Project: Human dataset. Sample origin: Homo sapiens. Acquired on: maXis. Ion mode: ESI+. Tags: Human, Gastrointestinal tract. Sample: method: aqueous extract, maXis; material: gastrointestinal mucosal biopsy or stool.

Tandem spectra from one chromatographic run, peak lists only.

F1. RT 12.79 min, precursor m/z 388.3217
strong (>30%): 149.024
medium (5-30%): 150.027 100.957 341.182 189.008 189.057 105.072 164.970 347.333 304.163 101.058 273.144 181.943 153.000

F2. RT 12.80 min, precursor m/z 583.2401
strong (>30%): 583.240
weak (<5%): 558.016 301.211 264.833 395.763 234.122 313.136 211.045 284.045 233.120 253.924 476.009 580.588 277.110

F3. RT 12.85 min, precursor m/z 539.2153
strong (>30%): 539.215
medium (5-30%): 147.047
weak (<5%): 313.981 214.941 352.785 310.960 261.894 393.837 400.054 414.103 422.726 537.404 201.169 109.101

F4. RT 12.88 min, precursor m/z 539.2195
strong (>30%): 539.219
medium (5-30%): 184.895 537.591 530.253 215.891 284.823 119.094 231.083 241.032 270.945 536.334 535.585 244.958 282.276

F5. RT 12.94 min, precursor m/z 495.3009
strong (>30%): 495.300
medium (5-30%): 312.975 406.237 85.051 411.103 184.895 199.995 337.180 104.106 251.930 369.694 151.007 158.965 223.113

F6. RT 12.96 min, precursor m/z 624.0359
strong (>30%): 622.032
medium (5-30%): 540.008 558.018 477.990
weak (<5%): 475.995 455.989 393.971 415.972 331.955 624.037 413.978 541.010 351.960

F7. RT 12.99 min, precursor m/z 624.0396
strong (>30%): 622.036
medium (5-30%): 540.011 477.993 558.021
weak (<5%): 475.997 393.975 455.992 331.955 413.980 624.040 415.976 541.016

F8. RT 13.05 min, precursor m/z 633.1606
strong (>30%): 633.161
medium (5-30%): 357.072 223.069 225.058 355.079 268.997 224.064 281.056 371.102 356.076
weak (<5%): 167.058 301.068 302.801 267.201

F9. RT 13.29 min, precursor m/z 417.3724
strong (>30%): 149.024 417.369
medium (5-30%): 184.886 414.299 162.988 397.302 288.828 297.150 290.137 253.996 177.178 415.357 222.041 178.977

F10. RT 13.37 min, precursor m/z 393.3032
strong (>30%): 323.264 393.302 149.025 199.004 134.099 135.099 322.261 84.982 173.013 322.032 179.029 283.099 164.875 266.704

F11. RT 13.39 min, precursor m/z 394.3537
strong (>30%): 394.354
medium (5-30%): 134.099 322.258
weak (<5%): 323.265 135.103 324.270 98.976

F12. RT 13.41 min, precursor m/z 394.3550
strong (>30%): 394.355
medium (5-30%): 134.099 322.259
weak (<5%): 323.266 135.102 324.268 251.171 336.276

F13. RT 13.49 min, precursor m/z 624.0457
strong (>30%): 622.042
medium (5-30%): 540.017 477.999 558.028
weak (<5%): 415.980 413.984 393.978 476.003 624.044 331.961 455.996 541.016

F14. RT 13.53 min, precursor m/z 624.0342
strong (>30%): 622.031
medium (5-30%): 540.008
weak (<5%): 558.018 477.991 393.972 455.989 475.993 624.033 541.007

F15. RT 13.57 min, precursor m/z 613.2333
strong (>30%): 613.234
weak (<5%): 597.201 234.906 595.405 147.046 158.967 239.123 325.149 375.133 257.229 252.871 445.783 206.084 611.431

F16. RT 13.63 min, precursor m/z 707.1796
strong (>30%): 707.179
medium (5-30%): 357.075 356.074 355.073 223.069 431.088 167.060 427.160 285.012 361.030 281.051 284.918 299.067 301.066

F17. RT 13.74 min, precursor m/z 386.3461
strong (>30%): 386.346
medium (5-30%): 135.126 384.742 273.235 156.144 284.917 187.009 371.327 135.084 139.005 179.994 384.328 97.065 244.172

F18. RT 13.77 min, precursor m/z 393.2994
strong (>30%): 134.099 167.036 257.129 393.298 141.935 349.298 98.984 140.987 154.020 205.109 67.053 131.002 176.988 219.893

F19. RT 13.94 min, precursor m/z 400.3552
strong (>30%): 400.356
medium (5-30%): 116.971 288.935 296.290 352.939 168.005 131.864 201.994 207.169 270.925 215.085 298.958 297.152 191.914

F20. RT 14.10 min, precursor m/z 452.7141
strong (>30%): 450.399
medium (5-30%): 190.160 134.090 315.185 379.312 284.799 450.501 146.908 450.464 135.093 414.253 191.158 325.137 423.414

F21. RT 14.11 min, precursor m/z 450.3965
strong (>30%): 450.398
medium (5-30%): 378.306 105.067 314.067 432.405 403.193 448.254 267.212 243.206 327.261 379.315 134.109 152.006 285.809

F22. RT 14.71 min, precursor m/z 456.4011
strong (>30%): 456.406
medium (5-30%): 162.043 255.047 337.203 287.149 158.962 148.024 182.891 233.073 303.769 127.081 197.092 343.204 328.226

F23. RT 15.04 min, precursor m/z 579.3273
strong (>30%): 579.324
medium (5-30%): 346.796 493.226 77.052 175.123 228.092 374.244 213.048 184.882 368.208 158.970 246.969 328.222 107.963

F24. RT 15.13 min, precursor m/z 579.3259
strong (>30%): 579.328
medium (5-30%): 473.125 577.521 184.884 490.089 144.108 314.959 343.223 146.909 148.031 399.121 415.086 576.336 299.179

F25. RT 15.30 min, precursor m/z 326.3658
strong (>30%): 326.366 158.960
medium (5-30%): 240.867 217.882 228.881 220.857 232.850 235.897 233.894 261.891 194.869 255.902 221.874 213.871

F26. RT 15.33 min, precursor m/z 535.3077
strong (>30%): 535.306
medium (5-30%): 162.045 247.101 315.193 162.999 50.902 109.100 510.955 140.967 228.866 304.945 265.200 399.301 161.048

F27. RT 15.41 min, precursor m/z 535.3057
strong (>30%): 535.310
medium (5-30%): 255.054 158.958 162.045 533.353 159.042 169.041 533.468 363.777 190.126 205.009 396.146 308.165 312.995

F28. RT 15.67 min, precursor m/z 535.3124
strong (>30%): 535.308
medium (5-30%): 162.046 363.667 233.001 354.986 183.965 316.794 492.276 153.015 376.037 271.153 401.278 353.254 487.793

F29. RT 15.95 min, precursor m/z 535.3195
strong (>30%): 535.317
medium (5-30%): 158.964 233.070 190.900 325.216 471.806 146.910 330.962 382.793 319.783 401.182 343.206 340.017 255.050

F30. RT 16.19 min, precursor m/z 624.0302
strong (>30%): 622.029
medium (5-30%): 540.005
weak (<5%): 558.017 393.969 477.989 475.991 455.986 413.974 331.953 624.029

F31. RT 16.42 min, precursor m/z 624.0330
strong (>30%): 622.029
medium (5-30%): 540.005 477.987
weak (<5%): 558.015 393.969 415.972 624.033 475.994 455.986 413.977

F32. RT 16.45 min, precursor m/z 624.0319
strong (>30%): 622.029
medium (5-30%): 540.005
weak (<5%): 477.988 558.016 475.991 393.970 624.033 455.987

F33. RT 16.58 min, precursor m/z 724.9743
strong (>30%): 701.957 703.958 683.941 582.006
medium (5-30%): 622.035 637.933 711.950 540.007 724.967 540.186 702.966 293.859 561.666 171.078

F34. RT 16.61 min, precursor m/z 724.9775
strong (>30%): 701.963 702.971
medium (5-30%): 703.958 602.018 711.949 713.951 683.948 681.957 582.016 702.040 214.916 686.340 134.844 622.013

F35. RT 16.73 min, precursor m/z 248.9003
strong (>30%): 115.959 133.969
medium (5-30%): 124.087 162.984 113.962 156.885 142.898 228.969 112.901 178.921 214.881 158.028 216.873 165.012

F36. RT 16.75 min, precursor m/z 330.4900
strong (>30%): 190.871 208.882 226.894 246.860 236.877 172.861 264.872
medium (5-30%): 282.882 202.871 254.886 191.872 200.867 127.863 218.866

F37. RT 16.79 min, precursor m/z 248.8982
strong (>30%): 115.958
medium (5-30%): 174.901 124.088 113.962 133.969 200.866 137.964 194.872 45.970 231.049 186.147 151.979 208.915 212.832

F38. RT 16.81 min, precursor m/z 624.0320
strong (>30%): 622.029
medium (5-30%): 540.004
weak (<5%): 477.986 558.014 475.991 393.969 455.986

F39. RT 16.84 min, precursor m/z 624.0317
strong (>30%): 622.029
medium (5-30%): 540.004
weak (<5%): 477.987 558.015 393.970 475.992 455.985 624.031 415.970

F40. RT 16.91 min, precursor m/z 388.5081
strong (>30%): 115.958
medium (5-30%): 247.929 133.969 274.820 323.822 238.876 158.983 159.983 316.983 254.923 254.893 234.905 271.934 159.964

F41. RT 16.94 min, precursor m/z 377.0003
strong (>30%): 115.959 133.969
medium (5-30%): 355.192 247.930 314.853 335.166 331.954 355.951 190.872 371.971 333.145 149.023 243.933 272.932
